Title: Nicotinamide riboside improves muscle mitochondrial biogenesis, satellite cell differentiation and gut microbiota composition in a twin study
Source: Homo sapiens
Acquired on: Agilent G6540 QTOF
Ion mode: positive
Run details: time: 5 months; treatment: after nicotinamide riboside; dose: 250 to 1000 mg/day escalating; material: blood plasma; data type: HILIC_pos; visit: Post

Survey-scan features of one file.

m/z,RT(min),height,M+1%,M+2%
378.323,7.09,4.2e2,-,-
584.474,7.10,6.0e2,-,-
181.169,7.10,5.0e2,-,-
227.153,7.10,5.0e2,-,-
340.352,7.10,4.8e2,-,-
437.345,7.10,4.3e2,-,-
395.356,7.11,6.8e2,-,-
174.955,7.11,3.8e2,-,-
104.071,7.13,1.2e3,-,-
372.348,7.13,5.2e2,-,-
242.222,7.13,4.6e2,-,-
141.958,7.14,8.5e2,-,-
157.132,7.14,5.5e2,-,-
171.150,7.14,4.4e2,-,-
116.070,7.15,1.8e3,-,-
371.212,7.15,9.8e2,-,-
184.985,7.15,9.3e2,-,-
226.159,7.15,6.6e2,-,-
453.396,7.15,5.0e2,-,-
226.183,7.15,4.9e2,-,-
521.126,7.15,4.8e2,-,-
158.093,7.15,4.5e2,-,-
195.184,7.15,4.0e2,-,-
311.313,7.16,6.5e2,-,-
428.338,7.16,4.7e2,-,-
150.113,7.17,4.0e2,-,-
346.011,7.18,6.5e2,-,-
139.123,7.19,1.1e3,-,-
227.176,7.19,7.2e2,-,-
208.134,7.21,6.6e2,-,-
186.981,7.21,5.5e2,-,-
123.055,7.21,4.5e2,-,-
584.468,7.21,3.9e2,-,-
193.142,7.22,7.8e2,-,-
377.329,7.23,4.4e2,-,-
709.513,7.23,4.2e2,-,-
497.424,7.23,4.1e2,-,-
114.055,7.24,5.9e2,-,-
158.963,7.24,4.3e2,-,-
114.065,7.24,3.9e2,-,-
90.935,7.25,4.7e2,-,-
571.459,7.25,4.6e2,-,-
600.463,7.25,4.6e2,-,-
226.161,7.26,6.5e2,-,-
119.089,7.27,1.0e3,-,-
227.172,7.27,4.4e2,-,-
114.092,7.27,4.0e2,-,-
237.232,7.28,5.3e2,-,-
272.234,7.28,5.2e2,-,-
239.150,7.28,4.6e2,-,-
84.081,7.29,1.9e3,-,-
129.102,7.29,1.5e3,-,-
103.050,7.29,4.9e2,-,-
492.116,7.29,3.9e2,-,-
347.138,7.30,1.4e3,-,-
382.379,7.30,1.0e3,-,-
493.121,7.30,7.6e2,-,-
169.094,7.30,6.3e2,-,-
203.062,7.30,4.5e2,-,-
247.037,7.30,4.5e2,-,-
214.253,7.30,4.1e2,-,-
191.078,7.30,4.1e2,-,-
514.093,7.31,4.6e2,-,-
565.566,7.32,5.3e2,-,-
302.136,7.32,4.3e2,-,-
425.367,7.33,4.5e2,-,-
210.159,7.34,5.5e2,-,-
195.185,7.34,5.1e2,-,-
70.065,7.35,1.3e3,-,-
111.091,7.35,5.0e2,-,-
156.113,7.35,4.2e2,-,-
226.180,7.35,3.8e2,-,-
125.986,7.36,6.8e2,-,-
198.158,7.36,5.6e2,-,-
340.351,7.36,4.2e2,-,-
123.085,7.37,9.3e2,-,-
226.158,7.38,6.3e2,-,-
395.354,7.39,5.2e2,-,-
112.039,7.39,4.5e2,-,-
437.345,7.39,4.3e2,-,-
141.958,7.40,1.0e3,-,-
322.285,7.40,5.2e2,-,-
182.985,7.41,1.8e3,-,-
135.044,7.41,5.0e2,-,-
64.016,7.42,1.3e3,-,-
469.395,7.42,4.9e2,-,-
393.293,7.42,4.3e2,-,-
377.324,7.42,4.2e2,-,-
212.144,7.44,6.6e2,-,-
208.133,7.44,5.1e2,-,-
527.158,7.46,1.3e3,-,-
394.164,7.46,1.2e3,-,-
184.986,7.46,4.1e2,-,-
276.118,7.47,1.9e3,-,-
663.454,7.47,1.5e3,-,-
152.117,7.47,7.0e2,-,-
225.132,7.48,8.8e2,-,-
272.234,7.48,5.4e2,-,-
675.677,7.48,4.3e2,-,-
358.368,7.49,4.4e2,-,-
468.390,7.50,9.3e2,-,-
172.956,7.50,6.8e2,-,-
199.129,7.50,6.3e2,-,-
658.511,7.50,6.0e2,-,-
137.071,7.50,5.7e2,-,-
165.111,7.50,3.9e2,-,-
584.471,7.51,6.1e2,-,-
226.182,7.51,5.0e2,-,-
346.008,7.52,7.4e2,-,-
157.169,7.52,6.1e2,-,-
167.013,7.52,6.1e2,-,-
169.061,7.52,4.8e2,-,-
181.987,7.53,4.4e2,-,-
311.311,7.54,4.1e2,-,-
355.012,7.55,1.4e3,-,-
222.112,7.55,7.2e2,-,-
336.320,7.55,6.7e2,-,-
140.961,7.55,3.9e2,-,-
359.009,7.56,8.2e2,-,-
357.010,7.56,8.0e2,-,-
111.055,7.58,5.6e2,-,-
197.990,7.59,5.9e2,-,-
322.286,7.59,5.6e2,-,-
237.233,7.59,4.8e2,-,-
110.009,7.60,2.2e3,-,-
223.989,7.60,9.0e2,-,-
195.186,7.60,6.3e2,-,-
265.015,7.60,6.1e2,-,-
225.987,7.60,5.1e2,-,-
212.146,7.60,4.9e2,-,-
285.971,7.60,4.5e2,-,-
350.015,7.61,1.4e3,-,-
239.016,7.61,1.4e3,-,-
165.112,7.61,6.0e2,-,-
103.050,7.62,6.3e2,-,-
453.397,7.62,6.3e2,-,-
266.223,7.62,4.2e2,-,-
210.156,7.62,3.8e2,-,-
111.009,7.62,3.7e2,-,-
141.006,7.63,3.9e2,-,-
229.201,7.65,4.1e2,-,-
227.174,7.66,1.0e3,-,-
212.141,7.66,5.8e2,-,-
644.497,7.67,4.6e2,-,-
366.371,7.67,4.2e2,-,-
372.995,7.68,7.5e2,-,-
226.159,7.68,6.4e2,-,-
439.382,7.68,5.7e2,-,-
384.402,7.68,5.6e2,-,-
257.222,7.68,4.7e2,-,-
325.199,7.68,4.0e2,-,-
369.381,7.68,3.9e2,-,-
370.999,7.69,1.6e3,-,-
699.024,7.69,7.1e2,-,-
312.363,7.69,5.8e2,-,-
437.344,7.69,4.6e2,-,-
184.986,7.69,4.3e2,-,-
675.677,7.69,4.1e2,-,-
719.008,7.69,4.0e2,-,-
378.319,7.70,3.8e2,-,-
222.113,7.71,8.6e2,-,-
428.337,7.71,5.5e2,-,-
172.956,7.72,6.4e2,-,-
708.508,7.72,6.3e2,-,-
226.181,7.72,5.4e2,-,-
428.383,7.72,4.3e2,-,-
279.159,7.72,4.1e2,-,-
129.101,7.72,3.8e2,-,-
132.102,7.73,1.0e3,-,-
123.085,7.73,1.0e3,-,-
394.168,7.73,7.0e2,-,-
308.291,7.74,6.4e2,-,-
169.061,7.75,4.3e2,-,-
237.233,7.76,6.3e2,-,-
165.111,7.76,4.7e2,-,-
111.055,7.77,5.8e2,-,-
266.221,7.77,3.9e2,-,-
234.999,7.78,4.5e2,-,-
226.185,7.78,4.4e2,-,-
394.165,7.80,1.0e3,-,-
137.071,7.80,4.3e2,-,-
112.039,7.80,3.9e2,-,-
346.008,7.81,4.1e2,-,-
469.388,7.82,3.8e2,-,-
244.192,7.83,9.2e2,-,-
226.159,7.83,7.7e2,-,-
413.266,7.83,6.6e2,-,-
308.295,7.83,6.0e2,-,-
212.145,7.83,5.3e2,-,-
90.935,7.83,4.0e2,-,-
103.050,7.83,3.8e2,-,-
382.382,7.84,9.0e2,-,-
147.984,7.84,3.9e2,-,-
369.384,7.85,5.6e2,-,-
229.199,7.85,5.1e2,-,-
350.326,7.86,8.9e2,-,-
225.129,7.86,5.5e2,-,-
142.096,7.86,5.4e2,-,-
139.049,7.86,4.6e2,-,-
325.204,7.87,4.9e2,-,-
395.167,7.87,4.3e2,-,-
156.113,7.87,4.3e2,-,-
167.014,7.88,6.7e2,-,-
437.341,7.88,4.8e2,-,-
272.233,7.89,6.5e2,-,-
266.221,7.89,5.4e2,-,-
123.055,7.89,5.3e2,-,-
133.075,7.89,4.6e2,-,-
340.350,7.89,4.5e2,-,-
156.078,7.90,6.0e2,-,-
195.184,7.90,4.7e2,-,-
234.947,7.93,7.2e2,-,-
483.410,7.93,7.0e2,-,-
208.134,7.93,5.4e2,-,-
276.964,7.93,5.2e2,-,-
147.055,7.93,4.1e2,-,-
358.093,7.93,3.9e2,-,-
628.501,7.93,3.8e2,-,-
675.676,7.94,7.9e2,-,-
470.881,7.94,6.6e2,-,-
239.151,7.94,6.3e2,-,-
279.157,7.94,6.0e2,-,-
147.076,7.94,5.3e2,-,-
59.060,7.94,4.4e2,-,-
382.882,7.95,1.8e3,-,-
366.910,7.95,1.3e3,-,-
142.939,7.95,1.3e3,-,-
122.054,7.95,1.2e3,-,-
664.457,7.95,7.1e2,-,-
308.914,7.95,7.0e2,-,-
507.785,7.95,6.8e2,-,-
235.093,7.95,6.2e2,-,-
371.864,7.95,5.6e2,-,-
145.076,7.95,5.4e2,-,-
387.838,7.95,5.2e2,-,-
384.348,7.96,9.4e2,-,-
284.913,7.96,6.7e2,-,-
262.889,7.96,5.1e2,-,-
658.510,7.96,4.7e2,-,-
146.080,7.96,4.1e2,-,-
453.401,7.96,3.9e2,-,-
276.196,7.97,9.4e2,-,-
218.974,7.97,8.8e2,-,-
203.063,7.97,6.1e2,-,-
124.039,7.97,3.9e2,-,-
105.954,7.98,1.3e3,-,-
143.118,7.98,6.9e2,-,-
316.321,8.01,4.6e2,-,-
346.007,8.01,4.5e2,-,-
156.076,8.02,4.5e2,-,-
184.985,8.02,3.9e2,-,-
139.049,8.02,3.8e2,-,-
129.102,8.03,8.8e2,-,-
202.997,8.03,7.4e2,-,-
227.175,8.03,5.6e2,-,-
151.035,8.03,5.2e2,-,-
114.055,8.03,4.5e2,-,-
195.184,8.03,4.5e2,-,-
675.670,8.03,3.8e2,-,-
226.160,8.04,6.8e2,-,-
364.340,8.05,6.2e2,-,-
137.071,8.06,6.8e2,-,-
384.400,8.06,4.9e2,-,-
483.408,8.07,6.2e2,-,-
312.327,8.07,4.0e2,-,-
225.132,8.08,5.4e2,-,-
193.931,8.08,4.3e2,-,-
377.327,8.08,4.1e2,-,-
308.293,8.10,7.0e2,-,-
227.153,8.10,5.0e2,-,-
565.564,8.10,4.1e2,52,-
177.954,8.11,3.9e2,-,-
168.121,8.12,5.6e2,-,-
364.337,8.12,4.4e2,-,-
235.001,8.13,1.6e3,-,-
210.161,8.13,4.8e2,-,-
64.016,8.14,2.1e3,-,-
448.835,8.14,2.0e3,-,-
359.903,8.14,1.6e3,-,-
344.876,8.14,1.5e3,-,-
516.824,8.14,6.3e2,-,-
259.938,8.14,4.6e2,-,-
480.800,8.14,4.5e2,-,-
412.867,8.14,3.8e2,-,-
385.903,8.15,1.6e3,-,-
474.834,8.15,1.5e3,-,-
282.905,8.15,1.3e3,-,-
323.932,8.15,1.3e3,-,-
578.791,8.15,8.2e2,-,-
427.889,8.15,7.6e2,-,-
682.746,8.15,7.2e2,-,-
318.878,8.16,1.9e3,-,-
386.864,8.16,8.9e2,-,-
208.133,8.16,7.3e2,-,-
199.130,8.16,7.0e2,-,-
620.779,8.16,5.3e2,-,-
226.157,8.16,5.2e2,-,-
140.918,8.16,4.7e2,-,-
171.005,8.16,4.3e2,-,-
422.834,8.17,5.4e2,-,-
214.252,8.17,4.3e2,-,-
84.960,8.18,1.4e3,-,-
364.958,8.18,5.5e2,-,-
307.914,8.19,7.5e2,-,-
454.851,8.20,4.8e2,-,-
384.402,8.21,5.2e2,-,-
322.284,8.21,4.0e2,-,-
218.979,8.23,1.0e3,-,-
227.177,8.23,6.2e2,-,-
540.448,8.24,6.0e2,-,-
336.323,8.25,8.9e2,-,-
350.893,8.25,6.3e2,-,-
152.947,8.26,8.6e2,-,-
600.467,8.26,5.3e2,-,-
307.910,8.27,4.7e2,-,-
497.424,8.27,3.8e2,-,-
377.328,8.27,3.8e2,-,-
556.442,8.28,5.9e2,-,-
213.197,8.28,5.2e2,-,-
239.149,8.28,4.5e2,-,-
266.888,8.28,3.9e2,-,-
222.112,8.29,9.3e2,-,-
177.954,8.29,6.2e2,-,-
243.288,8.29,6.0e2,-,-
225.132,8.29,5.9e2,-,-
111.055,8.29,5.5e2,-,-
513.419,8.29,3.9e2,-,-
136.930,8.30,5.3e2,-,-
251.184,8.30,4.1e2,-,-
284.295,8.31,8.3e2,-,-
318.874,8.31,6.4e2,-,-
157.170,8.31,4.8e2,-,-
112.039,8.32,5.1e2,-,-
199.142,8.32,5.1e2,-,-
227.174,8.33,9.3e2,-,-
226.159,8.33,6.7e2,-,-
90.935,8.33,4.6e2,-,-
199.130,8.34,7.0e2,-,-
271.918,8.34,5.6e2,-,-
395.359,8.35,4.9e2,-,-
103.050,8.35,4.6e2,-,-
428.338,8.36,5.2e2,-,-
211.002,8.36,4.9e2,-,-
377.323,8.36,4.8e2,-,-
123.055,8.37,6.2e2,-,-
137.071,8.37,6.2e2,-,-
540.447,8.37,4.6e2,-,-
261.962,8.38,5.1e2,-,-
166.122,8.38,4.8e2,-,-
139.051,8.38,4.2e2,-,-
675.674,8.39,4.3e2,-,-
462.931,8.39,3.8e2,-,-
378.979,8.40,1.2e3,-,-
503.959,8.40,9.4e2,-,-
316.319,8.40,5.3e2,-,-
398.372,8.40,3.8e2,-,-
452.398,8.41,6.3e2,-,-
165.112,8.41,5.3e2,-,-
272.234,8.41,5.2e2,-,-
243.290,8.43,5.4e2,-,-
195.186,8.43,4.7e2,-,-
271.915,8.43,4.1e2,-,-
358.369,8.43,4.1e2,-,-
212.144,8.44,7.2e2,-,-
177.958,8.45,7.5e2,-,-
168.122,8.45,6.3e2,-,-
364.340,8.45,5.9e2,-,-
584.473,8.45,4.2e2,-,-
452.394,8.47,6.3e2,-,-
428.388,8.47,6.1e2,-,-
226.179,8.47,5.3e2,-,-
229.199,8.47,4.4e2,-,-
318.875,8.47,4.0e2,-,-
193.974,8.48,8.6e2,-,-
325.202,8.48,4.8e2,-,-
311.314,8.48,4.4e2,-,-
437.345,8.49,6.7e2,-,-
600.465,8.49,4.1e2,-,-
350.323,8.50,7.0e2,-,-
308.294,8.50,4.7e2,-,-
276.196,8.51,8.8e2,-,-
237.232,8.51,6.8e2,-,-
395.358,8.51,4.1e2,-,-
413.267,8.52,4.5e2,-,-
147.983,8.52,4.5e2,-,-
171.150,8.52,3.7e2,-,-
244.191,8.53,8.1e2,-,-
124.039,8.53,3.9e2,-,-
229.198,8.54,6.1e2,-,-
271.917,8.57,6.2e2,-,-
211.087,8.57,4.8e2,-,-
437.347,8.58,8.2e2,-,-
358.094,8.59,5.3e2,-,-
340.350,8.59,5.0e2,-,-
203.065,8.60,5.0e2,-,-
527.438,8.61,8.4e2,-,-
139.050,8.61,5.9e2,-,-
227.176,8.61,4.2e2,-,-
208.134,8.63,6.2e2,-,-
377.323,8.63,4.0e2,-,-
